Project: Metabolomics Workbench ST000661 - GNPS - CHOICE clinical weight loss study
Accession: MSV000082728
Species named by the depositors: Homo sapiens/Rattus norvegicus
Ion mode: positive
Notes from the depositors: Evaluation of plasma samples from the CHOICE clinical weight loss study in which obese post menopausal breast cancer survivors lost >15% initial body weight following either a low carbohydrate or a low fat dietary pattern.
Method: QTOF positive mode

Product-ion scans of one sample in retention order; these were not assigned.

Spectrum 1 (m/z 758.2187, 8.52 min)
758.2210	100
281.0513	18
503.1071	15
429.0883	9
341.0171	9
355.0698	6
415.0360	6
221.0833	3
147.0653	2
207.0317	2

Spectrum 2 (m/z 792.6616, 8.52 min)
792.6715	100
493.3898	50
603.5336	23
519.4023	17
603.5650	10
577.5120	9
310.3144	7
491.3828	6
385.2780	5
281.0569	4

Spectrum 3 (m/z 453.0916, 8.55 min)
259.0654	100
453.0923	55
217.0172	47
259.0859	10
260.8905	5

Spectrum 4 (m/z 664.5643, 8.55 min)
629.5279	100
647.5439	83
646.6509	75
495.2682	45
646.6305	33
552.3402	32
496.2667	27
59.0656	26
365.3140	26
629.5604	24

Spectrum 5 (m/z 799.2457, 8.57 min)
411.0464	100
217.0181	49
605.0747	33
587.0509	20
781.0797	10
799.2368	6
393.0354	3

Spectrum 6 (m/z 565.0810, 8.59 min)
371.0540	100
195.0356	28
329.0069	14
565.0817	7
310.9967	6
268.9499	4
116.9685	3
353.0413	3

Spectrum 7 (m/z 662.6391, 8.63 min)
644.6298	100
278.2831	30
662.6408	27
626.6176	10
264.2693	10
296.2947	5
658.6040	4
266.2835	3
642.5786	3
252.2699	2

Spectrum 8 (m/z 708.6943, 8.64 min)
708.6950	100
59.0628	8
59.0697	7
690.6827	5
672.6423	1
60.0638	1

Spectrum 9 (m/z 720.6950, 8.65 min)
720.6931	100
579.5384	44
579.5645	12
59.0638	10
718.3052	9
184.0734	8
644.6400	5
622.4604	4
317.2158	3
296.2977	3

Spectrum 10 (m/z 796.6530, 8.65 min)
796.6639	100
184.0722	29
523.3970	29
577.5187	19
497.3818	15
530.4340	13
558.4696	13
558.4492	8
540.4514	7
745.4984	6

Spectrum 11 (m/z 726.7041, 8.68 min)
726.6963	100
308.2963	8
357.2045	7
59.0649	7
310.3194	5
667.4797	5
369.3463	4
135.1150	3
631.6058	3
264.2660	3

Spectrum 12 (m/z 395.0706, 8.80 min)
201.0439	100
395.0716	54
140.9871	11
219.0555	7
98.9403	4
232.9846	4
158.9959	3
233.9857	3
335.0525	2

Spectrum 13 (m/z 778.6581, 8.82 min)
743.6200	100
778.6561	80
473.3285	30
221.0480	21
725.6123	11
761.6262	9
461.2911	6
237.0447	4
491.3340	3
579.5310	3

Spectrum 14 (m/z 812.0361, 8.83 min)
618.0034	100
812.0345	25
441.9847	12
515.8995	4
184.0721	2
575.9544	2
353.0416	2

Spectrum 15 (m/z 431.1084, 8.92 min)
237.0824	100
195.0357	68
116.9690	17
431.1139	6
134.9791	3
152.9888	2

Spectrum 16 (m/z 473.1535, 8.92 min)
195.0363	100
237.0847	82
279.0982	60
390.9635	17
116.9632	12
237.1059	10
159.0146	3

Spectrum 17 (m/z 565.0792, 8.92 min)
371.0541	100
195.0349	29
329.0073	14
565.0800	8
310.9970	7
268.9502	4
353.0457	3
116.9683	3

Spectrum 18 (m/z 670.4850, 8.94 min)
656.6556	100
369.3581	53
370.3583	29
355.0823	26
670.4872	14
656.6760	14
635.6100	7
239.0016	4

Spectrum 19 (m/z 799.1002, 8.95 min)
411.0460	100
217.0173	57
605.0731	30
799.1021	16
587.0528	9
393.0362	3
781.1019	2

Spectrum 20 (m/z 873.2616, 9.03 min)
873.2726	100
59.0745	5
59.0633	3
184.0752	2
59.0571	2
195.0384	1

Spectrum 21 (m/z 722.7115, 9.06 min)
722.7104	100
59.0649	13
646.6607	6
686.6449	5
705.4933	3
720.4077	2
369.3447	2
452.2198	2
581.5401	1
704.6910	1

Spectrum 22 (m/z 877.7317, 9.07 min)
877.7243	100
817.5780	8
842.7224	7
575.5094	5
184.0734	4
859.7111	4
817.6570	3
817.5430	3
801.6251	3
549.4887	2

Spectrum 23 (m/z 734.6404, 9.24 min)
734.6368	100
184.0735	33
369.3521	28
413.3766	16
551.4996	11
671.5748	7
609.2686	7
368.3462	5
580.5367	5
699.7004	2

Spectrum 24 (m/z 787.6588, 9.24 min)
787.6584	100
184.0729	40
576.5040	6
575.5032	3
520.4380	3
770.6368	3
602.5338	3
359.1996	2
769.7387	2
185.0769	2

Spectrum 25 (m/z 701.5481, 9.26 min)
701.5432	100
603.5305	12
581.5818	12
184.0754	9
699.4517	3
581.5336	2
184.0884	2

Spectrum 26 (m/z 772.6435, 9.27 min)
772.6393	100
549.4858	75
499.3759	21
501.3932	15
473.3626	6
687.5617	5
161.1320	4
527.4099	4
184.0747	2

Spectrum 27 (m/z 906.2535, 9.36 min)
906.2563	100
355.0680	19
429.0920	17
221.0921	11
341.0175	5
281.0528	4
415.0388	2
889.2449	1
503.1310	1
207.0354	1

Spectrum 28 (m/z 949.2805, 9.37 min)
949.2787	100
357.0780	12
59.0745	4

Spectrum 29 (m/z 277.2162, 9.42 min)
217.0171	100
277.2123	87
179.1416	16
195.0345	15
121.1002	11
116.9677	10
194.0583	10
135.1165	10
79.0555	9
259.2043	8

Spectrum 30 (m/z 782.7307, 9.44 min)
184.0726	100
782.7380	77
264.2688	18
502.4965	15
723.4868	13
599.4988	10
551.5009	5
747.6408	4
523.4738	4

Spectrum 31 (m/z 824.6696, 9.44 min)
824.6698	100
601.5202	27
525.3932	12
527.4084	11
184.0733	5
603.5297	4
161.1315	3
601.5526	2
764.5439	2
551.5005	1

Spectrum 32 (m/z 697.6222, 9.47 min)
697.6241	100
59.0632	13
582.5457	6
582.5845	3

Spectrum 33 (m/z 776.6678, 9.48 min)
776.6714	100
575.5034	14
522.5231	13
479.4151	13
561.4852	13
494.4959	12
519.4316	10
520.5114	8
517.4230	8
505.4254	8

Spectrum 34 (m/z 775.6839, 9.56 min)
552.5040	100
502.3970	53
551.5021	43
501.3928	25
715.4525	11
161.1324	6
550.7501	3
445.2039	2

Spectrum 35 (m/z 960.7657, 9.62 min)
960.7597	100
649.5176	43
943.7288	11
925.7900	7
615.5000	6
651.5325	5
625.5176	4
647.4988	4
943.7924	3
613.4765	2

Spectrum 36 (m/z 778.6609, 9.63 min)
743.6205	100
507.4375	33
473.3282	30
221.0495	28
561.4839	19
479.4101	17
481.4218	16
535.4703	13
519.4420	13
493.4241	13

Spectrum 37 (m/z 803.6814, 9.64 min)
803.6877	100
743.6208	53
785.7460	36
785.6705	28
473.3262	22
795.6504	19
221.0471	10
530.4315	7
523.5278	7
725.6068	7

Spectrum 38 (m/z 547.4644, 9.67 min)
547.4677	100
427.0082	18
149.1317	2
81.0709	1

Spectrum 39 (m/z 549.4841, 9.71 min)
549.4836	100
547.7390	8
547.7885	4
489.3737	4
195.0374	3
239.2395	2
121.1121	1

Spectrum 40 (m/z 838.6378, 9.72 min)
838.6290	100
773.5366	22
761.4993	20
791.5472	15
521.2571	7
551.4966	4
835.9715	3
575.5051	3
821.5947	3
655.6270	3

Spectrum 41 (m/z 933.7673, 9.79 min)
933.7584	100
848.6758	13
873.6936	13
875.7031	7
59.0644	7
930.7974	4
930.8718	1
772.6472	1
879.7354	1
874.6331	1

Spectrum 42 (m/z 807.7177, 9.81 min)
807.7145	100
521.4554	50
493.4229	36
575.5016	35
547.4698	32
519.4398	24
549.4843	21
184.0731	16
495.4359	13
59.0635	5

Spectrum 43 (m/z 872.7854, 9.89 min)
573.4858	100
547.4686	72
576.5026	26
578.5213	22
577.5164	20
855.7336	18
575.5005	18
599.4911	17
601.5168	17
545.4563	11

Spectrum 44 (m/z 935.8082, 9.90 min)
850.6927	100
59.0649	22
932.8392	2
601.5160	2
849.7141	2
875.6959	2

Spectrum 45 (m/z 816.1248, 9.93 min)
622.0416	100
604.0322	79
798.0674	64
427.0139	38
603.0281	25
428.0099	25
621.0394	19
324.8997	13
798.0326	10
184.0784	8

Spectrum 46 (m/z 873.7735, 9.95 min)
575.4919	100
576.4949	86
601.5086	69
856.7380	68
574.4893	65
602.5128	60
600.5053	32
578.5189	19
573.4841	18
579.5240	12

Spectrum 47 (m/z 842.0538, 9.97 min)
629.9978	100
809.7340	58
549.4839	47
629.9739	30
453.9673	26
827.6928	23
827.7212	23
317.2549	22
265.2719	13
236.2345	12

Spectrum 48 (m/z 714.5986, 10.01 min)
369.3506	100
714.5950	54
161.1308	8
385.3643	6
367.3425	6
569.5096	5
135.1202	5
147.1164	4
219.2081	3
385.3396	3

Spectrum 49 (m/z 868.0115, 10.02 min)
853.7229	100
579.5239	55
580.5378	51
599.5019	45
853.7596	33
550.4832	21
575.5064	19
579.5579	19
755.6140	16
597.4987	14

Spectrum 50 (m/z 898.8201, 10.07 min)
601.5114	100
881.7484	89
599.4969	73
600.5054	62
603.5247	60
602.5200	55
598.4886	39
597.4846	17
863.7393	11
627.5284	8

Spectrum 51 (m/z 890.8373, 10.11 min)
577.5169	100
603.5310	47
575.5011	19
873.7516	9
264.2688	3
612.6004	3
617.5125	3
591.4953	3
610.4848	2
605.5493	2

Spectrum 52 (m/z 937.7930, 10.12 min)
937.7917	100
852.7118	35
59.0635	7
913.7227	2
877.7135	2
934.8857	1
934.8401	1
934.8027	1
920.7257	1
920.7740	1

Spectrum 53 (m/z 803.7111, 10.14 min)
803.7047	100
785.6975	15
785.6517	14
549.4770	14
521.4502	12
743.6133	12
575.5041	12
547.4789	12
473.3291	10
523.4729	9

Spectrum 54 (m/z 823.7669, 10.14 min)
549.4742	100
550.4831	100
524.4660	68
578.5127	67
551.4920	57
577.5025	55
525.4761	54
523.4638	49
552.4921	44
526.4802	39

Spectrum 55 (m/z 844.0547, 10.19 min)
829.7506	100
236.2388	36
184.0742	35
630.9855	29
575.4940	28
615.6047	14

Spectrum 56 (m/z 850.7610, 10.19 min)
850.7671	100
577.5032	18
576.4972	15
552.4932	12
578.5079	12
575.4937	10
579.5170	10
551.4913	10
550.4860	10
553.4954	9

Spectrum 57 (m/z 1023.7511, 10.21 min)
195.0361	100
601.5127	32
877.7193	32
649.5286	20
651.5387	20
653.5748	11
575.5008	10
878.7245	9
931.7513	8
339.2943	7

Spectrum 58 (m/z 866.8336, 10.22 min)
866.8272	100
264.2666	19
586.5891	15
262.2519	5
612.6010	3
584.5699	2
236.2371	2
577.5222	2
579.5291	2
855.7371	2

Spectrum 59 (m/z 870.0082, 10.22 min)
866.7290	100
264.2661	37
266.2839	31
587.5916	24
265.2726	21
586.5920	21
588.5952	21
867.0945	18
262.2520	15
263.2583	12

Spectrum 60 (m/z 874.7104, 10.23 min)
577.5093	100
576.5060	88
601.5094	82
857.7488	64
575.4976	63
600.5054	63
574.4902	34
579.5232	27
603.5233	27
578.5204	26
